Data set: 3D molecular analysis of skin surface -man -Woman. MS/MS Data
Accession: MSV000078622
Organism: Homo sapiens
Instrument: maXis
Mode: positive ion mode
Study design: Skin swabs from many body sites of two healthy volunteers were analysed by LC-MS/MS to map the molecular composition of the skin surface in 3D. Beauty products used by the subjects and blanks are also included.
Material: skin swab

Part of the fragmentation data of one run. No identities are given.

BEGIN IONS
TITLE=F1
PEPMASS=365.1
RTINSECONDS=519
122.9 105
159.0 97
209.9 133
227.0 203
228.0 136
249.1 103
293.1 103
318.4 105
365.0 97
365.1 999
END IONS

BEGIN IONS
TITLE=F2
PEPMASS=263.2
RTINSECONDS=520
158.6 96
190.1 247
195.1 130
222.2 196
261.1 405
263.1 999
END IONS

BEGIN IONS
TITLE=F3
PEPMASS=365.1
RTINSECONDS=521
115.9 134
129.1 137
159.0 150
184.9 130
227.0 665
252.9 174
253.1 137
298.0 140
365.1 999
365.2 264
END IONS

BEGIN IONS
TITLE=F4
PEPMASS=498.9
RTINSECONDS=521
100.0 435
120.0 274
224.6 250
227.0 999
228.0 266
296.9 330
362.9 443
496.3 443
497.3 491
497.4 282
END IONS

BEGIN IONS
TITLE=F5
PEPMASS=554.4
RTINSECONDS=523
203.0 390
216.9 425
227.0 562
311.3 586
352.9 379
506.0 448
514.3 379
540.0 413
552.4 413
554.4 999
END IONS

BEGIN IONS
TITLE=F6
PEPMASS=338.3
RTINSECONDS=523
85.2 145
91.2 130
97.1 117
109.1 145
156.1 117
214.0 145
303.3 145
321.3 311
338.1 415
338.3 999
END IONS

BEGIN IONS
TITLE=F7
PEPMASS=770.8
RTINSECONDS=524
226.9 213
263.2 266
362.9 266
416.9 278
430.9 491
498.9 999
498.9 313
566.9 225
567.9 254
706.9 230
END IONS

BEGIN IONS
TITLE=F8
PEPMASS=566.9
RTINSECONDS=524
91.0 349
128.8 395
145.8 341
200.5 418
227.0 999
294.9 387
362.9 837
364.0 395
430.9 705
532.8 426
END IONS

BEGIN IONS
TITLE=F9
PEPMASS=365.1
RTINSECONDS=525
80.4 79
82.1 111
110.0 85
137.4 93
196.5 67
227.0 120
294.9 77
352.2 89
364.8 79
365.1 999
END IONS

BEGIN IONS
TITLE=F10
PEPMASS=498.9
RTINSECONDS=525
117.7 233
159.0 427
226.9 999
229.9 194
362.9 684
430.9 771
431.0 257
467.8 179
498.6 242
498.9 213
END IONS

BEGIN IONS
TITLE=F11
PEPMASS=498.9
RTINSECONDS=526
159.0 395
184.9 333
227.0 999
233.0 465
362.9 798
430.9 921
466.3 310
485.3 380
496.8 472
499.0 341
END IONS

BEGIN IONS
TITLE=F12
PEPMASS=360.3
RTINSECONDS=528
89.6 71
108.4 79
111.2 112
128.3 76
147.0 89
164.5 82
227.0 97
257.8 145
358.3 76
360.3 999
END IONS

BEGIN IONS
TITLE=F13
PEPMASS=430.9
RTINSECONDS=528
201.0 147
227.0 999
244.1 157
294.9 140
362.9 174
428.4 136
429.2 143
429.2 133
429.3 150
429.3 157
END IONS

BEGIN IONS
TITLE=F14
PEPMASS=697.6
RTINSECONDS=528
153.5 238
227.0 373
254.8 243
360.3 999
361.3 589
365.1 427
430.9 205
498.9 216
596.4 297
697.6 248
END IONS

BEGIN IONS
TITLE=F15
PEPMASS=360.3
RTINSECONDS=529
124.8 80
159.0 93
169.2 63
226.9 355
242.1 63
243.1 65
341.3 67
347.8 74
358.3 65
360.3 999
END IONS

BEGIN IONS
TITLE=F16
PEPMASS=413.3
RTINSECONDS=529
211.4 141
267.5 130
275.7 123
301.1 165
343.1 109
371.2 134
372.2 127
411.3 144
413.2 127
413.3 999
END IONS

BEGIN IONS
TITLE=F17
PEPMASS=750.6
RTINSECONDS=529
115.2 239
184.9 252
226.9 220
332.8 207
351.4 230
361.3 234
413.3 999
414.3 342
493.7 274
713.5 211
END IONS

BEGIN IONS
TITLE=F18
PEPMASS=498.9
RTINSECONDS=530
159.0 232
163.6 291
184.9 280
226.9 482
294.9 244
362.9 999
430.9 619
449.3 238
454.2 226
495.2 280
END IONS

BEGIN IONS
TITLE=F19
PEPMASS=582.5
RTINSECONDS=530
269.0 184
283.3 205
284.3 159
326.3 230
379.9 176
386.9 201
411.4 188
453.5 176
493.7 184
582.5 999
END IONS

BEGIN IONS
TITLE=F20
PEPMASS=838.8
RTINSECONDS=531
226.9 999
294.9 216
362.9 453
430.9 233
561.8 179
702.9 378
795.4 182
804.8 206
836.5 179
838.8 230
END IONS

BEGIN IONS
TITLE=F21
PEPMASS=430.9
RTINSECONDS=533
129.9 86
138.9 97
149.0 103
159.0 86
227.0 999
228.0 80
241.1 95
285.1 101
316.2 97
362.9 84
END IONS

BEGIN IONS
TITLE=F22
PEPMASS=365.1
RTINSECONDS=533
83.8 102
130.5 94
156.9 104
159.0 92
200.2 104
227.0 179
337.4 96
363.2 104
365.1 999
365.2 98
END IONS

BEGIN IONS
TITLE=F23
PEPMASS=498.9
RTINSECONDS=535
81.4 204
112.8 226
158.0 276
227.0 999
227.9 397
229.0 210
320.9 469
362.9 397
496.3 226
497.4 353
END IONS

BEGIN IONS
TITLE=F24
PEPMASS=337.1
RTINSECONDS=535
121.1 223
163.1 215
198.2 183
225.1 187
240.2 179
255.0 195
273.6 166
309.0 183
322.3 179
337.1 999
END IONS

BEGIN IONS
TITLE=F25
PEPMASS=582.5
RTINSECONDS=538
144.4 432
227.0 552
228.0 336
255.2 336
284.3 403
285.3 336
308.9 298
310.9 298
326.5 298
582.5 999
END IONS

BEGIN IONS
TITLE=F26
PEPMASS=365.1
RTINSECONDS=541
159.0 138
227.0 208
227.0 73
228.0 80
235.4 78
237.3 75
245.0 75
363.2 123
365.1 999
365.2 125
END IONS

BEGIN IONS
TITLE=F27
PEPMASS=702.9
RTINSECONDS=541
145.2 302
159.0 307
205.4 271
227.0 604
362.9 645
389.9 323
430.9 999
431.9 297
498.9 389
700.8 271
END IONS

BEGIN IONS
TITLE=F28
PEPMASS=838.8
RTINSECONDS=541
77.9 224
227.0 919
294.9 343
362.9 999
430.9 453
498.9 406
702.9 525
825.1 271
838.5 237
838.8 296
END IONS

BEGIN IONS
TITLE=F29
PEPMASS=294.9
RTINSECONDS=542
136.1 372
157.8 218
159.0 999
161.0 363
161.1 336
163.1 400
182.0 354
227.0 291
271.1 263
295.1 327
END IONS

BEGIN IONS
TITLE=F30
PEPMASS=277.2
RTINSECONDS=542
106.9 169
136.7 55
166.6 202
275.1 235
275.2 268
277.1 126
277.1 218
277.2 999
END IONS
